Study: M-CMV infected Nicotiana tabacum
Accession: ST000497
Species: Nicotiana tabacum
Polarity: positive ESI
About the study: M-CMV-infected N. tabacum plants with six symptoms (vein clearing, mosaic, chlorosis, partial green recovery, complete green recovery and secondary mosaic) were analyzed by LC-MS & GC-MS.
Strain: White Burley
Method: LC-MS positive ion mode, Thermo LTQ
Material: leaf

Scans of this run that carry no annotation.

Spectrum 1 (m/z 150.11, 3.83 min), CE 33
| m/z | rel. int. |
|---|---|
| 150.07 | 100 |
| 131.98 | 20 |
| 131.02 | 18 |
| 122.95 | 6 |
| 122.05 | 4 |
| 129.90 | 3 |
| 133.01 | 2 |
| 147.93 | 1 |
| 121.44 | 1 |

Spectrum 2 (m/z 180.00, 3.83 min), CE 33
| m/z | rel. int. |
|---|---|
| 162.92 | 100 |
| 132.96 | 18 |
| 134.00 | 10 |
| 131.86 | 5 |
| 151.04 | 4 |
| 161.02 | 4 |
| 148.10 | 1 |
| 134.98 | 1 |

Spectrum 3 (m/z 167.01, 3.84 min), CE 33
| m/z | rel. int. |
|---|---|
| 134.91 | 100 |
| 149.93 | 55 |
| 120.98 | 50 |
| 149.01 | 38 |
| 119.90 | 13 |
| 152.79 | 10 |
| 147.94 | 9 |
| 134.22 | 7 |
| 137.98 | 6 |
| 139.02 | 6 |

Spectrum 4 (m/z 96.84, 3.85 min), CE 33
| m/z | rel. int. |
|---|---|
| 96.91 | 100 |
| 68.88 | 1 |
| 54.99 | 1 |

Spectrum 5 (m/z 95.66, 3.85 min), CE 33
| m/z | rel. int. |
|---|---|
| 95.85 | 100 |
| 95.05 | 95 |

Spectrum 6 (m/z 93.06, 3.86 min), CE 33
| m/z | rel. int. |
|---|---|
| 92.91 | 100 |
| 60.92 | 3 |
| 74.94 | 1 |

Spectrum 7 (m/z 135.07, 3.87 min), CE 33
| m/z | rel. int. |
|---|---|
| 135.13 | 100 |
| 88.86 | 95 |
| 106.94 | 3 |
| 116.97 | 2 |
| 90.93 | 1 |
| 101.86 | 1 |
| 102.96 | 1 |

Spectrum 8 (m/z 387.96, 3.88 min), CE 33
| m/z | rel. int. |
|---|---|
| 191.18 | 100 |
| 341.37 | 41 |
| 371.24 | 35 |
| 369.36 | 33 |
| 355.19 | 27 |
| 370.41 | 17 |
| 342.43 | 14 |
| 340.45 | 10 |
| 356.05 | 7 |
| 352.52 | 5 |

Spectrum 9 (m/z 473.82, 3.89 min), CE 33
| m/z | rel. int. |
|---|---|
| 455.46 | 100 |
| 456.52 | 66 |
| 392.70 | 64 |
| 391.49 | 61 |
| 412.33 | 56 |
| 457.42 | 54 |
| 231.07 | 41 |
| 413.57 | 40 |
| 464.25 | 37 |
| 393.50 | 36 |

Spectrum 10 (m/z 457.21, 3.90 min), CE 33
| m/z | rel. int. |
|---|---|
| 439.16 | 100 |
| 191.24 | 47 |
| 421.23 | 24 |
| 209.16 | 19 |
| 403.24 | 7 |
| 133.03 | 6 |
| 420.62 | 3 |
| 335.28 | 2 |
| 377.24 | 2 |
| 395.19 | 2 |

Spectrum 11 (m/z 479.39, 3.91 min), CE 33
| m/z | rel. int. |
|---|---|
| 435.38 | 100 |
| 436.42 | 23 |
| 289.06 | 12 |
| 393.35 | 9 |
| 417.42 | 3 |
| 231.22 | 2 |
| 270.97 | 2 |
| 394.34 | 2 |
| 375.37 | 2 |
| 290.12 | 1 |

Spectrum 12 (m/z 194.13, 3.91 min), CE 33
| m/z | rel. int. |
|---|---|
| 166.06 | 100 |
| 167.05 | 16 |
| 161.99 | 1 |
| 138.03 | 1 |
